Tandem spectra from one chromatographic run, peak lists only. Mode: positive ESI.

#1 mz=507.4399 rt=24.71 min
505.462 / 38
507.439 / 999

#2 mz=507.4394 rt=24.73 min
505.459 / 28
507.439 / 999

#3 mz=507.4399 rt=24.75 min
505.459 / 23
507.440 / 999

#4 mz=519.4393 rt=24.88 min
517.373 / 86
517.461 / 23
519.440 / 999

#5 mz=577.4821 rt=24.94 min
575.412 / 239
575.539 / 43
577.481 / 999

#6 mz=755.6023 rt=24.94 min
755.602 / 999
755.649 / 72
755.688 / 54

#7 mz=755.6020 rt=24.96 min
755.601 / 999
755.653 / 62

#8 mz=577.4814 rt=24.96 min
575.413 / 273
577.482 / 999

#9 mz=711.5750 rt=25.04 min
711.575 / 999
711.626 / 46
711.664 / 53

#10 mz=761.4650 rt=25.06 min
417.208 / 60
431.187 / 129
432.191 / 86
433.239 / 174
434.243 / 76
445.202 / 201
446.209 / 140
447.218 / 75
459.218 / 94
460.226 / 178
461.232 / 159
701.443 / 64
702.446 / 54
761.464 / 999

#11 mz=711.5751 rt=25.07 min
595.376 / 25
636.451 / 33
711.574 / 999

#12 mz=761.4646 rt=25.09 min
417.207 / 64
419.221 / 51
431.187 / 124
433.238 / 143
434.243 / 79
445.203 / 199
446.209 / 122
447.217 / 102
459.218 / 91
460.225 / 169
461.232 / 148
505.223 / 56
701.443 / 73
761.464 / 999

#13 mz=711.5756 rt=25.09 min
636.451 / 57
637.454 / 36
711.576 / 999

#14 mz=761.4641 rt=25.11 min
417.208 / 63
431.187 / 116
432.192 / 67
433.239 / 152
434.243 / 53
445.202 / 158
446.209 / 115
447.217 / 91
459.218 / 100
460.226 / 148
461.232 / 141
505.224 / 53
701.443 / 76
761.465 / 999

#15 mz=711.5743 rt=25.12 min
595.376 / 50
621.427 / 35
636.452 / 143
637.453 / 68
711.576 / 999

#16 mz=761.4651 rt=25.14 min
417.207 / 80
431.187 / 129
432.193 / 70
433.238 / 176
434.244 / 64
445.202 / 191
446.209 / 139
447.217 / 103
459.218 / 89
460.225 / 187
461.232 / 161
473.235 / 54
701.443 / 79
761.464 / 999

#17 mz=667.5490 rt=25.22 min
667.550 / 999

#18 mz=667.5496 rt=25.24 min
667.549 / 999

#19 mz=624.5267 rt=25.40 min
623.523 / 999
624.526 / 397

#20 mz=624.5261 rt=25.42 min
623.523 / 999
624.526 / 444

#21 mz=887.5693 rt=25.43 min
433.239 / 121
434.245 / 69
445.203 / 123
446.210 / 75
447.217 / 114
459.219 / 232
460.227 / 193
461.233 / 161
473.234 / 101
505.224 / 91
533.255 / 118
821.662 / 134
885.590 / 110
887.569 / 999

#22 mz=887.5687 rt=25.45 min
431.187 / 99
433.239 / 143
445.203 / 128
446.208 / 92
447.216 / 127
459.218 / 267
460.225 / 292
461.232 / 207
473.233 / 101
505.223 / 91
533.255 / 99
821.662 / 77
885.591 / 71
887.569 / 999

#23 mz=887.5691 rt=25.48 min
431.187 / 68
433.238 / 106
434.245 / 61
445.202 / 103
446.210 / 71
447.218 / 86
459.218 / 177
460.225 / 209
461.232 / 176
462.237 / 44
473.234 / 81
505.224 / 71
533.255 / 80
887.569 / 999

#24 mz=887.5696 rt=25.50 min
431.187 / 94
433.239 / 123
434.244 / 75
445.203 / 125
446.209 / 91
447.218 / 104
459.219 / 229
460.225 / 251
461.233 / 204
462.237 / 71
473.234 / 72
505.225 / 116
533.254 / 100
887.570 / 999

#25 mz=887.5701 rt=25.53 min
431.186 / 93
433.239 / 127
434.245 / 55
445.202 / 138
446.208 / 100
447.217 / 127
459.218 / 253
460.225 / 257
461.232 / 217
462.236 / 59
473.233 / 76
505.223 / 106
533.254 / 104
887.569 / 999

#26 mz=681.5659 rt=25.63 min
681.565 / 999

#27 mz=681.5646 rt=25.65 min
681.565 / 999

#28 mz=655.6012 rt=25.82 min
653.586 / 87
655.601 / 999

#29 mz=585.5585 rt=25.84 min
583.542 / 137
585.557 / 999

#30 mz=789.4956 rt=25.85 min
417.208 / 46
431.187 / 107
431.222 / 56
432.192 / 56
433.238 / 136
434.243 / 57
445.202 / 160
446.208 / 161
447.216 / 92
459.218 / 91
460.225 / 151
461.233 / 168
505.222 / 58
789.495 / 999

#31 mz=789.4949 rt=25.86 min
417.209 / 74
431.186 / 112
432.194 / 67
433.238 / 105
434.243 / 58
445.202 / 167
446.208 / 128
447.216 / 98
459.219 / 88
460.225 / 153
461.232 / 151
473.233 / 51
505.224 / 61
789.496 / 999

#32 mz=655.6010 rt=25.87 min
653.583 / 73
655.600 / 999

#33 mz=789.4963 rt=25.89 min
417.209 / 46
431.187 / 102
432.192 / 61
433.239 / 116
434.244 / 42
445.203 / 141
446.209 / 114
447.216 / 79
459.219 / 75
460.225 / 125
461.232 / 158
505.225 / 52
533.255 / 44
789.496 / 999

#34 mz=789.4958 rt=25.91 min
417.207 / 63
431.187 / 112
431.223 / 60
433.239 / 132
434.244 / 60
445.203 / 219
446.208 / 113
447.217 / 130
459.218 / 94
460.225 / 193
461.232 / 140
505.224 / 78
533.256 / 60
789.496 / 999

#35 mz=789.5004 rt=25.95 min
417.206 / 53
419.222 / 55
431.188 / 137
432.193 / 73
433.238 / 174
434.244 / 51
445.202 / 191
446.209 / 136
447.215 / 83
459.219 / 88
460.225 / 186
461.232 / 156
505.225 / 82
789.496 / 999

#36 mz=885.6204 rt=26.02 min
433.240 / 499
445.202 / 499
445.237 / 296
446.210 / 371
447.217 / 334
459.218 / 999
460.225 / 921
461.232 / 765
473.233 / 365
575.266 / 648
576.269 / 281
817.632 / 495
818.636 / 363
819.647 / 364

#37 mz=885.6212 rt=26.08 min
431.186 / 239
433.238 / 395
445.202 / 252
446.209 / 286
447.217 / 416
459.218 / 651
460.225 / 568
461.233 / 568
473.234 / 279
505.223 / 228
575.266 / 242
817.632 / 999
818.635 / 467
819.644 / 365

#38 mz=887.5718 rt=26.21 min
431.187 / 101
433.239 / 139
445.202 / 137
446.208 / 104
447.217 / 126
459.219 / 174
460.225 / 258
461.232 / 208
473.233 / 78
505.224 / 88
817.634 / 195
818.636 / 127
885.553 / 88
887.569 / 999

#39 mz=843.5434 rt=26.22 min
405.207 / 76
420.229 / 99
445.201 / 102
447.216 / 111
460.223 / 186
461.232 / 88
473.198 / 118
487.211 / 77
488.221 / 159
503.244 / 583
504.248 / 187
565.244 / 999
566.248 / 388
843.542 / 152

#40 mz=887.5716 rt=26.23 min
431.187 / 124
433.239 / 165
445.202 / 157
446.207 / 134
447.218 / 162
459.218 / 226
460.224 / 280
461.232 / 211
462.237 / 91
505.223 / 139
533.255 / 85
817.632 / 146
818.636 / 111
887.568 / 999

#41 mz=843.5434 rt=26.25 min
405.208 / 85
420.232 / 87
433.238 / 65
445.204 / 114
460.225 / 128
461.232 / 99
473.198 / 70
488.221 / 114
503.244 / 464
504.248 / 204
565.244 / 999
566.247 / 386
567.250 / 63
843.543 / 170

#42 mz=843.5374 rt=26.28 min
405.208 / 83
420.228 / 96
433.237 / 80
445.202 / 130
447.214 / 85
460.225 / 132
461.232 / 78
473.196 / 100
488.220 / 202
503.244 / 468
504.246 / 204
565.244 / 999
566.247 / 342
843.542 / 152

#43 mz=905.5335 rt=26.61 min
459.218 / 210
479.163 / 280
480.169 / 161
493.179 / 196
494.187 / 260
495.192 / 188
567.216 / 433
568.219 / 157
569.213 / 161
626.230 / 141
627.237 / 522
628.240 / 195
629.236 / 156
905.534 / 999

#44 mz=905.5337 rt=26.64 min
459.219 / 203
460.223 / 135
479.163 / 313
493.179 / 278
494.185 / 402
495.191 / 213
539.185 / 138
567.216 / 505
568.219 / 195
569.215 / 182
627.236 / 521
628.239 / 203
629.235 / 189
905.534 / 999

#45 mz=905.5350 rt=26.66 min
459.217 / 164
460.223 / 131
479.163 / 250
480.168 / 137
493.177 / 198
494.185 / 324
495.193 / 197
539.183 / 149
567.216 / 457
568.218 / 118
627.236 / 593
628.240 / 214
629.235 / 207
905.534 / 999

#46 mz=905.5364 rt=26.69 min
459.218 / 246
479.163 / 281
480.169 / 160
493.180 / 277
494.186 / 420
495.191 / 270
496.188 / 134
567.216 / 466
568.220 / 160
569.216 / 161
627.237 / 587
628.240 / 234
629.234 / 180
905.535 / 999

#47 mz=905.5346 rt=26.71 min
459.217 / 245
479.163 / 304
480.169 / 165
493.179 / 254
494.186 / 334
495.191 / 194
567.216 / 513
568.220 / 164
569.214 / 159
626.229 / 147
627.237 / 510
628.239 / 230
629.235 / 174
905.535 / 999

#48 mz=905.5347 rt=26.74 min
459.218 / 250
479.164 / 264
480.169 / 132
493.179 / 273
494.186 / 357
495.193 / 235
539.185 / 136
567.217 / 521
568.219 / 162
569.216 / 127
627.238 / 533
628.240 / 196
629.236 / 154
905.534 / 999

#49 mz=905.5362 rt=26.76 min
459.218 / 262
479.163 / 305
480.169 / 162
493.179 / 295
494.186 / 388
495.192 / 277
539.184 / 165
567.216 / 504
568.218 / 219
569.215 / 159
627.237 / 541
628.239 / 249
629.235 / 251
905.534 / 999

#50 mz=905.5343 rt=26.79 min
459.218 / 209
460.223 / 125
479.163 / 199
480.169 / 144
493.180 / 210
494.187 / 281
495.192 / 190
567.216 / 425
568.219 / 155
569.213 / 137
627.237 / 569
628.238 / 198
629.237 / 168
905.534 / 999

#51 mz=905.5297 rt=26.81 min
459.219 / 263
479.164 / 314
480.169 / 182
493.179 / 294
494.186 / 444
495.193 / 276
496.187 / 165
539.185 / 150
567.217 / 535
568.219 / 181
627.237 / 582
628.240 / 256
629.236 / 168
905.535 / 999

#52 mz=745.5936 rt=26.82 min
743.656 / 41
745.595 / 999

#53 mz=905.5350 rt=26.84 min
459.217 / 220
479.163 / 308
480.168 / 144
493.179 / 276
494.186 / 338
495.193 / 232
539.184 / 124
567.216 / 443
568.220 / 146
569.214 / 146
627.237 / 561
628.240 / 234
629.234 / 205
905.534 / 999

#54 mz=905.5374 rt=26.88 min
459.218 / 206
479.164 / 308
480.168 / 142
493.179 / 258
494.186 / 330
495.190 / 216
567.216 / 487
568.220 / 170
569.215 / 148
626.229 / 156
627.237 / 622
628.240 / 243
629.236 / 230
905.535 / 999

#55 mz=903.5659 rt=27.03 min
459.218 / 348
460.224 / 197
479.164 / 511
480.168 / 271
481.177 / 212
493.180 / 486
494.186 / 715
495.193 / 397
539.187 / 215
567.217 / 787
568.219 / 277
627.238 / 999
628.240 / 213
903.566 / 182

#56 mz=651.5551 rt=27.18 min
649.451 / 115
649.539 / 58
651.555 / 999

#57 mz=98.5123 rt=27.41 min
55.934 / 102
57.935 / 105
72.937 / 419
77.999 / 385
78.999 / 78
81.937 / 187
82.997 / 128
86.006 / 47
87.004 / 999
88.004 / 254
89.002 / 84
90.948 / 36
96.009 / 204
97.010 / 191

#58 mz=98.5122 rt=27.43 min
55.934 / 80
57.935 / 40
68.994 / 60
72.937 / 389
77.999 / 429
78.999 / 77
81.938 / 190
82.997 / 186
86.007 / 44
87.004 / 999
88.005 / 133
89.002 / 37
96.010 / 181
97.010 / 102

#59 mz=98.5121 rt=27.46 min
55.934 / 37
68.994 / 72
72.937 / 279
77.999 / 475
78.999 / 39
81.938 / 143
82.996 / 203
86.006 / 53
87.004 / 999
88.004 / 105
96.010 / 171
97.000 / 31
97.009 / 66

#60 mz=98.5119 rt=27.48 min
55.934 / 44
68.994 / 63
72.937 / 263
77.999 / 468
78.999 / 43
81.937 / 156
82.996 / 199
86.006 / 45
87.004 / 999
88.004 / 71
96.009 / 170
97.000 / 36
97.010 / 46

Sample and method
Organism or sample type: Pseudo-nitzschia multistriata
Mass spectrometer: Bruker Daltonics maXis series
Medium: artificial sea water
Material: cell pellet endo-metabolites
Title: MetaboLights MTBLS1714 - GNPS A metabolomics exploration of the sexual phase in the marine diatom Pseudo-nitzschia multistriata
